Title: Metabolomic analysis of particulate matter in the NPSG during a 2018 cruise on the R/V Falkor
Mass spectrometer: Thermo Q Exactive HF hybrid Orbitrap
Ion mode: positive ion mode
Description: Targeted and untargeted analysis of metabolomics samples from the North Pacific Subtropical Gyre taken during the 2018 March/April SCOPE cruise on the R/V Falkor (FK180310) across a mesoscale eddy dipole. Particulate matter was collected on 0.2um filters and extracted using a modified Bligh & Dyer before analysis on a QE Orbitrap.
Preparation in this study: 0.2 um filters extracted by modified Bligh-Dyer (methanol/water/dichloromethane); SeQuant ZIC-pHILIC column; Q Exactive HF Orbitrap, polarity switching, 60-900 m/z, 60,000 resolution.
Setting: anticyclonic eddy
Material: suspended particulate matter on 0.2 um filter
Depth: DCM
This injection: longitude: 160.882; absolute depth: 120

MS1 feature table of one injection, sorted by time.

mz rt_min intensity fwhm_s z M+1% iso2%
281.174 4.91 4.9e4 12 - - -
362.181 4.91 4.7e4 4 - - -
302.233 4.91 4.3e4 7 - - -
268.155 4.93 5.8e4 20 - - -
140.107 4.93 5.7e4 22 - - -
93.041 4.93 5.7e4 44 - - -
347.227 4.93 4.7e4 8 - - -
267.122 4.94 5.7e4 8 - - -
118.123 4.94 5.0e4 10 - - -
339.264 4.94 4.6e4 8 - - -
305.179 4.94 4.5e4 5 - - -
320.243 4.96 4.9e4 8 - - -
436.291 4.97 5.9e4 31 - - -
203.092 4.97 5.6e4 17 - - -
98.097 4.97 5.6e4 11 - - -
295.191 4.97 5.4e4 11 - - -
153.102 4.99 4.8e4 7 - - -
214.108 5.00 5.3e4 5 - - -
75.100 5.00 4.8e4 17 - - -
480.281 5.02 5.6e4 8 - - -
289.165 5.08 5.5e4 13 - - -
216.160 5.08 4.7e4 6 - - -
207.170 5.11 8.1e4 11 - - -
414.989 5.11 6.6e4 11 - - -
329.196 5.11 6.4e4 9 - - -
416.265 5.11 6.3e4 6 - - -
310.222 5.11 5.9e4 9 - - -
167.143 5.12 6.6e4 165 - - -
141.055 5.12 5.6e4 10 - - -
263.169 5.12 5.5e4 5 - - -
232.191 5.12 4.9e4 13 - - -
77.073 5.14 1.2e5 17 - - -
172.116 5.14 5.4e4 17 - - -
87.056 5.14 5.1e4 14 - - -
398.239 5.14 4.4e4 6 - - -
183.113 5.15 6.7e4 10 - - -
71.050 5.15 4.9e4 15 - - -
281.138 5.15 4.9e4 10 - - -
158.101 5.17 8.0e4 19 - - -
153.102 5.17 6.6e4 6 - - -
371.114 5.17 6.6e4 13 - - -
118.123 5.17 5.2e4 9 - - -
421.263 5.17 4.9e4 8 - - -
406.207 5.17 4.7e4 10 - - -
429.005 5.18 1.1e5 26 - - -
197.122 5.18 8.6e4 16 - - -
196.116 5.18 7.1e4 19 - - -
247.167 5.18 6.2e4 46 - - -
214.108 5.18 5.8e4 7 - - -
127.112 5.18 5.2e4 11 - - -
140.082 5.20 6.9e4 37 - - -
402.129 5.21 7.9e4 9 - - -
384.109 5.23 1.8e5 25 - - -
273.170 5.23 6.7e4 108 - - -
362.181 5.23 5.2e4 11 - - -
305.179 5.23 5.2e4 8 - - -
237.112 5.23 4.5e4 4 - - -
196.064 5.24 9.8e4 12 - - -
184.105 5.24 5.8e4 16 - - -
492.280 5.24 5.5e4 16 - - -
317.160 5.26 5.6e4 11 - - -
262.201 5.29 6.1e4 16 - - -
335.226 5.29 5.9e4 16 - - -
377.053 5.31 2.5e5 16 - - -
128.070 5.31 1.9e5 18 - - -
189.124 5.31 8.6e4 21 - - -
235.133 5.31 5.3e4 9 - - -
422.111 5.32 1.0e5 21 - - -
93.041 5.32 7.3e4 27 - - -
271.116 5.32 5.6e4 11 - - -
136.076 5.32 5.6e4 6 - - -
141.055 5.32 5.2e4 5 - - -
376.269 5.34 5.9e4 13 - - -
343.174 5.34 5.4e4 7 - - -
149.060 5.34 5.1e4 6 - - -
280.264 5.37 1.0e5 222 - - -
108.081 5.37 6.2e4 91 - - -
347.226 5.37 5.9e4 19 - - -
340.197 5.37 5.7e4 9 - - -
116.052 5.38 2.3e5 14 - - -
213.149 5.38 1.4e5 437 - - -
292.139 5.38 7.9e4 96 - - -
331.175 5.38 7.2e4 163 - - -
182.067 5.38 5.8e4 10 - - -
338.181 5.38 5.8e4 19 - - -
452.249 5.38 5.8e4 18 - - -
139.087 5.38 5.3e4 13 - - -
244.118 5.38 5.3e4 7 - - -
222.149 5.38 5.2e4 6 - - -
139.030 5.40 2.0e5 19 - - -
228.092 5.40 1.0e5 9 - - -
285.133 5.40 8.1e4 133 - - -
329.196 5.40 6.0e4 6 - - -
187.144 5.40 5.8e4 6 - - -
291.200 5.40 5.3e4 9 - - -
64.017 5.41 7.1e4 18 - - -
336.326 5.41 5.7e4 23 - - -
192.123 5.41 5.5e4 6 - - -
259.154 5.41 5.2e4 9 - - -
84.064 5.43 1.1e5 510 - - -
